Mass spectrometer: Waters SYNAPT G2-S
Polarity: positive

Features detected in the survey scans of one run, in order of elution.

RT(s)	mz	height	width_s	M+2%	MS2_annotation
408	315.134	3.1e3	29	-
408	217.033	3.1e3	16	-
408	561.341	2.9e3	16	-
413	591.313	2.7e4	20	-
413	357.279	2.1e4	20	-
413	369.152	1.7e4	17	-
413	453.173	1.1e4	12	-
413	485.234	9.6e3	17	-
413	179.144	7.5e3	25	-
413	607.307	7.5e3	20	-
413	161.133	6.4e3	20	-
413	515.282	5.9e3	17	-
413	137.133	5.4e3	20	-
413	529.261	3.4e3	49	-
413	537.264	3.3e3	17	-
413	648.335	3.1e3	29	-
413	257.227	3.0e3	17	-
413	521.270	2.9e3	36	-
413	323.184	2.9e3	54	-
416	415.193	2.7e4	17	-
416	253.142	1.5e4	22	-
416	535.287	5.8e3	13	-
416	275.124	4.9e3	17	-
416	651.371	4.1e3	24	-
416	149.133	3.2e3	17	-
421	489.246	1.4e5	13	-
421	414.300	1.2e5	17	-	C26H40NO3+
421	255.211	9.1e4	13	-
421	340.249	3.7e4	17	-
421	209.118	3.2e4	25	-
421	441.209	2.2e4	17	-
421	273.222	2.1e4	13	-
421	437.214	1.4e4	22	-
421	328.248	1.3e4	25	-
421	409.149	6.4e3	13	-
421	291.121	5.9e3	17	-
421	215.180	5.9e3	25	-
421	479.224	5.3e3	17	-
421	339.268	5.2e3	17	-
421	199.149	5.2e3	20	-
